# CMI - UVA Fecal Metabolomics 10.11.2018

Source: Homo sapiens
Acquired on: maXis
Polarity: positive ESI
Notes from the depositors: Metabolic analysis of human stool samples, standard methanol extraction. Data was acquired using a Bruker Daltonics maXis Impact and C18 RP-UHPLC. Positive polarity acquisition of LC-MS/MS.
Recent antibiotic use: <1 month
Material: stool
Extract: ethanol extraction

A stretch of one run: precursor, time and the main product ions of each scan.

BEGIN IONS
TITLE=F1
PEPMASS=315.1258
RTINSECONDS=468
276.884 5
269.878 18
225.026 5
189.135 4
150.059 12
149.059 100
149.025 6
126.968 5
125.062 10
111.059 4
105.033 25
93.070 5
75.027 12
END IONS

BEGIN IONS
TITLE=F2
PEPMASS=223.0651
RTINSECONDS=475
223.065 43
209.012 100
207.033 44
200.975 28
196.979 30
192.006 12
190.998 24
189.024 19
177.955 22
169.037 37
167.015 14
163.108 22
156.977 24
153.958 20
151.026 17
143.111 22
130.998 19
130.944 23
102.971 25
84.938 20
END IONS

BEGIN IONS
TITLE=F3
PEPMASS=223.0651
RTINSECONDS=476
223.067 70
210.989 30
208.038 44
207.034 100
206.993 25
200.973 64
193.830 33
191.999 29
190.998 88
188.990 24
182.963 26
181.982 23
178.975 52
176.142 23
160.956 22
159.119 39
156.980 34
152.080 22
148.921 13
145.061 23
141.939 34
133.976 29
132.965 41
118.999 25
114.957 90
END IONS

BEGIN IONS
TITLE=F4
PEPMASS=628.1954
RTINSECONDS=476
625.310 16
430.092 24
375.722 13
373.102 42
372.104 25
371.105 100
359.033 42
356.068 52
355.073 65
355.039 18
325.193 13
299.060 57
297.083 21
285.008 31
283.033 15
281.051 32
268.978 21
267.004 45
266.976 12
248.988 15
226.066 13
225.045 53
223.067 60
207.031 33
171.015 21
167.056 17
149.046 25
80.025 15
END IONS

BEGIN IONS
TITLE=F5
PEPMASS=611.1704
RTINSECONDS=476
609.363 78
608.646 12
429.082 14
373.093 16
372.109 15
371.103 68
359.031 21
356.071 31
355.069 100
341.025 12
301.061 18
299.065 34
298.093 12
286.011 18
285.012 56
284.037 11
281.053 15
268.994 23
268.305 25
267.002 38
229.021 11
226.047 18
225.040 46
223.065 63
209.014 23
207.034 15
167.055 21
123.043 13
END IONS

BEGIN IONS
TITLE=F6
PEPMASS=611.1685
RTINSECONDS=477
609.364 97
430.094 15
384.726 16
372.107 33
357.068 18
356.072 27
355.074 60
337.241 16
299.066 38
285.011 98
284.037 27
281.052 24
276.852 15
269.984 18
268.974 18
268.284 17
266.999 60
225.044 40
224.932 15
224.075 18
223.067 44
209.015 21
207.133 17
207.031 100
187.074 20
180.877 15
167.059 43
156.186 19
END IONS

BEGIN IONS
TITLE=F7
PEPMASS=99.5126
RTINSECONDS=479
98.005 18
97.010 100
91.012 4
89.000 15
88.005 85
87.936 5
84.943 4
83.999 6
79.996 4
78.997 4
78.001 5
76.033 4
END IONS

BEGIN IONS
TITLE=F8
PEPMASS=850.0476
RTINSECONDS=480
810.005 9
809.003 31
808.012 100
764.505 8
695.990 12
675.978 14
656.970 8
651.161 8
523.984 10
477.355 8
441.991 10
426.764 8
411.938 11
391.929 8
305.220 9
304.281 9
299.920 11
252.824 8
246.920 12
245.937 10
244.932 8
232.921 13
187.941 8
170.994 8
125.099 8
124.092 8
111.120 8
81.032 8
END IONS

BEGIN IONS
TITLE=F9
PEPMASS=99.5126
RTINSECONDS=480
98.007 27
97.010 100
88.067 4
88.004 39
84.985 4
83.999 8
78.999 17
END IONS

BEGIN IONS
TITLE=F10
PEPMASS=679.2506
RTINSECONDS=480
676.496 13
676.370 9
628.307 7
538.521 10
448.272 12
410.127 8
408.254 6
366.146 25
365.282 9
365.140 90
351.225 10
340.307 6
337.105 100
305.083 8
291.112 6
286.122 9
277.135 7
233.044 6
205.127 9
205.016 8
178.079 7
177.102 8
164.077 7
160.982 9
147.122 7
95.045 6
93.071 6
81.031 7
END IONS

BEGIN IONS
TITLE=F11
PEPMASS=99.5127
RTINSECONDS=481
98.009 10
97.010 100
89.002 8
88.005 80
84.948 4
79.995 5
78.998 17
76.019 5
END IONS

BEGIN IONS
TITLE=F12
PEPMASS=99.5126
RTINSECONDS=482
98.005 14
97.986 9
97.009 100
93.002 6
89.123 5
89.003 6
88.004 42
83.995 4
78.999 25
76.935 4
END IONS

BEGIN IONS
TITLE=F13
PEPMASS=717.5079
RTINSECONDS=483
679.467 70
623.445 24
621.418 63
563.378 39
506.345 47
505.336 58
447.308 36
401.227 34
389.254 46
384.743 24
337.112 21
332.216 29
331.215 28
233.900 21
217.174 21
206.135 27
186.120 32
175.135 75
172.993 24
157.104 100
139.125 22
137.111 25
117.092 57
115.964 21
108.085 36
99.079 50
99.041 25
81.030 42
END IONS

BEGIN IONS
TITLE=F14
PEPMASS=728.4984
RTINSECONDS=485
728.499 100
636.467 2
585.391 2
503.334 2
444.083 3
428.218 3
419.219 3
394.217 2
389.255 2
365.132 2
331.216 3
274.148 3
244.168 2
237.117 3
224.174 2
215.151 2
186.124 4
175.132 2
166.128 7
159.139 4
157.113 5
117.090 8
115.075 6
108.092 2
99.082 2
87.019 2
82.947 2
81.031 5
END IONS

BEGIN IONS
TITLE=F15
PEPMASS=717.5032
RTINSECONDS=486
717.512 32
681.463 28
679.455 56
621.429 56
563.378 60
505.341 47
487.324 21
447.299 61
389.252 49
331.210 33
313.197 19
295.192 18
244.170 30
233.178 24
206.140 21
204.155 20
187.878 22
186.125 78
175.136 49
157.105 75
157.086 23
117.091 55
115.078 41
101.099 22
99.082 77
87.043 44
81.069 43
81.031 100
END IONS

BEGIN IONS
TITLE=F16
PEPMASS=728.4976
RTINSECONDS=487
728.499 100
726.465 6
721.959 5
719.498 4
631.831 4
621.422 7
564.392 4
484.336 4
452.964 4
370.240 5
367.797 4
354.013 4
338.103 4
292.220 4
287.188 4
273.187 5
233.175 6
228.063 4
215.173 5
195.806 5
191.072 5
166.127 6
163.147 4
157.101 7
137.104 9
117.091 6
115.074 6
87.042 6
END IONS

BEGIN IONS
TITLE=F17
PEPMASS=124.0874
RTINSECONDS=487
124.088 100
115.964 13
END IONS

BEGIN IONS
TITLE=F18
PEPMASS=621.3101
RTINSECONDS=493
619.402 16
566.249 15
565.250 78
510.198 35
509.188 100
453.148 9
397.065 12
336.185 26
335.180 35
331.957 9
311.144 13
279.116 38
272.209 14
271.208 27
269.940 15
241.065 13
238.994 10
236.237 9
224.057 10
223.054 38
215.141 21
197.113 10
190.973 14
187.154 10
163.945 10
159.114 9
147.023 10
144.058 9
END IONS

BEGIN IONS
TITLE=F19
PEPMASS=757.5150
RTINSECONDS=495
757.522 100
755.498 2
755.373 2
735.509 2
686.120 3
631.622 2
576.698 2
564.413 3
505.335 4
413.255 2
384.948 2
371.253 2
337.106 3
321.128 3
302.109 2
294.904 3
291.214 2
244.169 3
238.056 2
233.174 5
218.887 2
215.148 3
186.125 3
185.080 2
184.076 2
157.121 5
133.099 2
108.083 3
END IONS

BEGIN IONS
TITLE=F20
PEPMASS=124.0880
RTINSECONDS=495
124.088 100
121.968 7
116.970 8
107.060 5
END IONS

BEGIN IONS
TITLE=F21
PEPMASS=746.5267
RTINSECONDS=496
744.845 28
737.508 35
680.461 22
679.457 27
677.461 19
621.416 24
564.390 28
563.380 37
506.337 19
505.326 67
448.301 22
447.292 57
390.246 22
389.252 45
371.247 20
331.209 23
244.172 21
233.176 19
215.148 43
186.125 100
177.120 23
175.135 39
157.104 52
117.090 99
115.075 17
101.098 26
99.080 37
81.032 44
END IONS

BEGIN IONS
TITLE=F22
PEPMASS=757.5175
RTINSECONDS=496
757.521 100
716.172 2
714.556 2
670.548 2
564.365 2
520.691 2
505.353 3
503.323 2
475.155 2
471.287 2
409.327 2
397.310 2
372.239 2
349.228 2
337.095 3
331.202 4
317.142 2
311.222 3
291.219 2
271.148 2
211.096 2
206.146 2
186.128 6
123.115 2
119.089 5
116.075 2
99.080 3
89.064 3
END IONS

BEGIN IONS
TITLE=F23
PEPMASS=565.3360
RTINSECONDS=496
565.340 66
563.397 6
552.680 8
506.209 7
462.656 8
410.005 5
374.272 6
337.095 6
328.341 10
327.339 30
311.319 13
310.313 100
310.250 6
309.322 11
300.314 18
299.306 14
286.057 5
283.280 21
282.282 65
281.293 6
281.274 6
227.133 7
213.094 6
201.040 7
179.073 5
162.898 6
135.115 8
132.982 7
END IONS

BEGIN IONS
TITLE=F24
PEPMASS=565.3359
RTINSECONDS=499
565.334 100
507.294 9
395.222 10
383.208 10
375.751 12
337.228 9
331.182 9
327.337 48
311.316 27
311.267 10
310.309 46
309.332 33
300.688 11
300.318 17
299.305 25
282.284 92
281.296 15
263.162 10
251.059 10
227.130 9
223.215 13
216.052 11
209.112 9
157.104 12
147.083 10
146.070 11
109.101 19
93.068 13
END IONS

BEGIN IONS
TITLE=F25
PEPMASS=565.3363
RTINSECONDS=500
565.337 100
472.262 5
429.205 6
402.762 7
383.735 9
341.318 6
338.340 5
329.162 5
328.339 10
327.342 13
310.312 39
310.226 6
309.328 9
299.308 8
283.278 5
282.287 38
281.298 22
251.795 5
236.983 8
223.100 7
216.061 6
201.156 5
199.059 6
187.014 6
175.122 7
162.909 5
142.100 6
85.102 6
END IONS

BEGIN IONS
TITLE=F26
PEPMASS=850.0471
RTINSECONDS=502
850.049 5
809.001 14
808.002 100
707.532 5
676.991 11
675.977 9
656.978 4
521.951 4
368.990 4
337.941 4
312.972 4
299.932 6
283.261 12
279.117 5
266.257 7
265.256 7
254.969 5
247.248 5
245.940 11
235.973 5
227.927 9
191.001 5
189.119 5
189.009 5
176.995 4
113.007 4
92.034 4
END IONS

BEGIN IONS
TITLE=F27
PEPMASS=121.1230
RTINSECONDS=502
116.979 36
115.962 79
106.017 40
101.012 30
98.009 44
97.995 55
95.086 42
95.019 60
89.002 40
79.000 100
77.934 36
END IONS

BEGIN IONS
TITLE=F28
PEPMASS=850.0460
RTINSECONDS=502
810.001 5
809.018 16
808.002 100
807.843 4
675.993 11
641.434 4
543.957 9
503.317 7
299.928 4
283.268 5
265.255 8
245.940 8
228.919 6
214.146 4
172.148 4
151.148 4
139.120 4
117.087 6
83.087 7
81.072 7
END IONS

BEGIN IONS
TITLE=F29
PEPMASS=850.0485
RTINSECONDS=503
850.048 7
809.007 9
807.999 100
693.984 11
675.975 9
655.974 7
635.973 5
583.987 5
531.678 6
500.979 5
471.959 7
319.934 7
299.940 5
293.196 6
284.818 6
284.271 8
283.263 5
265.260 8
246.931 10
245.940 14
229.986 6
228.914 6
227.929 6
186.127 5
175.138 6
135.116 5
117.087 6
93.069 5
END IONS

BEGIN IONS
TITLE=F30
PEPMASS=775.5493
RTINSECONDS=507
737.509 35
680.471 28
679.458 89
661.465 27
623.434 23
621.420 74
563.376 65
506.335 24
505.335 100
448.305 25
447.297 75
389.258 83
365.135 21
337.103 25
331.222 30
313.201 30
291.227 25
233.176 96
215.146 47
206.141 31
186.125 87
176.140 22
175.132 51
157.125 37
157.104 22
117.092 73
99.079 22
81.031 64
END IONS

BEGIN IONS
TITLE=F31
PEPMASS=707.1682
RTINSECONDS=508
707.169 100
374.800 7
373.103 6
365.139 23
361.282 6
361.025 7
360.038 11
359.039 6
357.072 9
356.071 7
338.836 6
310.042 6
302.787 6
285.012 15
282.051 16
281.049 10
270.978 7
269.003 10
237.121 6
225.022 9
223.053 6
217.086 6
210.010 6
207.031 8
195.099 6
184.072 9
143.085 7
91.057 6
END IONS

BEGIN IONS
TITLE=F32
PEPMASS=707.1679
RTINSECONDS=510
707.159 100
704.709 12
704.639 11
448.108 10
431.107 10
421.229 12
379.268 10
366.151 11
365.136 55
356.056 12
301.083 11
299.071 15
297.834 15
291.146 10
287.005 12
280.259 12
275.926 11
267.136 10
265.029 16
254.859 11
237.113 10
225.025 12
196.110 10
192.996 9
187.103 10
173.130 15
135.115 9
117.091 13
END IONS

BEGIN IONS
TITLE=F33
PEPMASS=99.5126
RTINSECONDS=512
98.007 12
97.010 100
91.987 7
89.001 14
88.005 84
78.998 10
END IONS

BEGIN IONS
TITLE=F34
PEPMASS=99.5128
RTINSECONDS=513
98.006 8
97.088 4
97.010 100
88.005 31
83.996 9
78.999 15
END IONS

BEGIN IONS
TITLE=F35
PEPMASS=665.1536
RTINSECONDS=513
663.487 7
663.413 11
661.444 7
485.350 9
423.271 6
365.135 10
360.042 8
359.025 11
279.299 7
250.120 6
234.176 8
233.175 22
198.085 6
195.067 6
175.133 42
157.132 6
137.106 44
121.105 6
118.099 6
117.093 100
115.077 55
108.087 30
99.082 25
97.069 9
88.049 10
87.046 6
83.087 6
79.069 6
END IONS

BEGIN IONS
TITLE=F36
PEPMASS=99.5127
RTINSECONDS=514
98.010 8
97.116 6
97.009 100
89.002 16
88.004 23
83.995 6
78.999 4
END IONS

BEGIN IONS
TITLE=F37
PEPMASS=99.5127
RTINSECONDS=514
98.006 28
97.119 6
97.010 100
89.002 24
88.005 39
83.996 6
82.065 5
79.999 14
78.999 24
76.934 5
END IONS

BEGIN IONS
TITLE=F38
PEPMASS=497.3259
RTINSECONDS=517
497.325 100
495.237 6
446.824 6
399.808 6
358.712 8
338.171 6
257.078 10
243.039 6
209.049 8
207.076 6
204.149 6
190.999 7
185.014 6
184.074 6
183.033 7
174.989 8
167.039 8
155.148 6
140.999 6
137.082 6
137.061 7
133.976 7
127.076 9
117.054 6
115.965 12
115.080 6
81.035 7
80.947 6
END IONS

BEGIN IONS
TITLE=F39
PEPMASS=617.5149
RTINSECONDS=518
617.511 100
612.409 15
601.511 11
600.509 13
599.506 30
571.052 12
475.988 12
447.158 11
387.260 11
337.276 36
335.265 27
305.962 11
295.240 12
261.219 11
245.936 11
243.213 16
228.977 11
225.107 12
212.914 13
197.123 12
188.961 18
175.150 13
107.087 29
99.081 16
97.103 24
95.086 30
93.071 13
81.073 32
END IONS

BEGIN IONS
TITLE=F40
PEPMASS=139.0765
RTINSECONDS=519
139.077 100
132.951 5
119.958 7
118.963 3
117.961 7
116.971 24
99.072 7
98.961 6
97.064 16
91.963 7
79.022 7
78.931 4
END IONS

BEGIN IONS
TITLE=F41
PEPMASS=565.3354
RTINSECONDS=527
565.334 100
562.408 9
551.334 6
495.820 7
453.217 5
337.108 15
330.124 5
327.333 5
310.314 25
309.337 12
299.306 9
287.146 9
284.263 4
283.283 13
282.282 21
237.852 5
229.080 6
227.085 5
225.041 5
211.158 4
207.135 5
170.089 4
155.038 4
145.906 6
140.085 5
139.036 6
123.042 5
111.081 7
END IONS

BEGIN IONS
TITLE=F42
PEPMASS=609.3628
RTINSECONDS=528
609.358 100
590.626 5
554.413 5
545.863 5
539.646 5
494.022 7
389.256 8
314.088 5
313.703 5
294.099 5
286.322 7
269.307 5
268.305 8
264.041 5
216.154 7
213.164 6
185.118 8
184.017 5
174.177 8
159.136 5
140.943 6
137.136 5
109.101 5
108.086 6
102.968 5
101.096 5
99.078 5
81.031 10
END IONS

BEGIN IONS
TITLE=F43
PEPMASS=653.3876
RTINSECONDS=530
653.394 100
636.658 5
635.642 6
634.660 8
632.640 8
581.297 4
570.927 4
476.416 4
456.297 4
437.312 6
395.268 5
390.382 4
369.395 5
368.387 10
338.109 19
337.107 85
337.023 4
299.083 4
286.883 4
284.298 9
264.277 14
243.066 4
223.055 4
184.087 4
167.112 5
166.115 5
139.115 4
85.102 5
END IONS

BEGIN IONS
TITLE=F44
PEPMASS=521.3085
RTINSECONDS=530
521.315 100
519.180 10
476.371 7
440.197 7
428.986 6
337.113 11
323.205 7
281.064 7
275.168 5
266.054 7
253.147 5
237.155 5
229.163 5
225.044 10
221.090 6
215.175 7
210.885 7
207.023 6
199.059 8
193.127 7
191.000 9
190.905 7
188.001 8
183.121 7
166.103 7
153.005 7
82.944 5
80.022 7
END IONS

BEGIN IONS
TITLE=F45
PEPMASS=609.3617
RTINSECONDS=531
609.366 100
607.233 7
590.633 6
532.995 8
526.996 7
497.229 10
475.380 6
445.272 6
430.381 9
337.090 7
310.312 8
283.264 8
281.044 7
268.298 28
228.077 6
195.803 10
185.098 7
179.070 6
175.996 8
163.114 6
159.116 7
124.048 7
111.048 10
109.105 6
108.088 7
99.080 6
98.074 8
87.044 10
END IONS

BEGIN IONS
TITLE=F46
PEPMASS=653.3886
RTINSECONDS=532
653.390 100
651.673 5
635.666 5
635.626 5
634.650 8
633.638 4
632.634 5
614.266 4
593.541 4
581.324 5
487.233 4
345.157 5
338.108 14
337.106 55
336.977 4
331.123 5
302.295 5
287.996 5
284.294 8
267.288 5
265.288 4
249.039 4
230.190 5
227.086 5
214.153 4
193.971 4
187.772 4
101.098 6
END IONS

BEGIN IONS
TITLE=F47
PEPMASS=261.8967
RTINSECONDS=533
260.197 42
260.156 35
251.911 100
249.902 77
243.888 40
238.003 48
235.906 35
233.899 44
231.910 40
230.876 24
230.164 68
228.896 42
210.877 42
205.128 71
194.003 77
188.144 74
184.158 21
176.114 37
176.002 35
174.870 58
163.911 66
148.964 47
144.080 55
141.092 50
135.967 55
115.965 42
END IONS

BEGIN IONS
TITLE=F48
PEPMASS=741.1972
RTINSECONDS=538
504.108 13
503.113 30
429.093 28
416.044 13
415.043 27
360.030 18
359.029 30
356.078 8
355.074 20
344.978 12
326.966 8
301.063 8
300.062 25
299.064 100
285.017 9
283.048 9
282.062 10
281.055 16
266.998 11
239.097 31
225.043 22
221.083 9
168.062 12
167.057 30
149.046 27
147.065 11
137.106 12
115.077 10
END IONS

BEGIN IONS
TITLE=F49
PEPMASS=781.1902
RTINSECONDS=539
781.192 100
695.002 9
693.993 33
561.991 9
505.109 15
372.109 18
359.036 9
356.074 11
355.069 24
301.057 9
299.083 11
299.063 11
297.084 9
281.049 11
273.703 10
266.997 18
243.947 9
233.177 25
225.042 10
193.008 10
189.957 9
177.134 9
175.135 14
156.005 10
115.074 12
108.088 18
99.081 21
87.045 10
END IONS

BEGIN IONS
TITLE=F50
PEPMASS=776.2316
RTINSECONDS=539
693.991 62
445.112 22
429.092 34
373.104 26
371.106 52
359.029 32
356.077 37
355.072 67
299.066 31
297.087 27
286.014 49
285.009 47
281.052 33
268.981 18
266.997 33
265.021 18
239.105 24
227.945 17
227.044 18
227.020 18
225.042 39
223.065 100
209.015 24
207.035 31
197.080 27
149.048 24
117.095 26
91.059 22
END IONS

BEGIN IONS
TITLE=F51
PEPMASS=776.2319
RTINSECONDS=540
744.527 22
693.998 89
693.934 22
555.871 21
447.108 21
445.128 33
434.767 24
409.966 24
373.091 28
372.128 28
371.100 87
359.031 51
355.075 100
337.101 21
299.061 67
297.086 35
285.003 45
283.038 31
281.050 72
266.998 26
262.063 26
248.989 28
225.044 59
223.067 57
207.028 30
175.132 33
117.092 25
101.072 23
END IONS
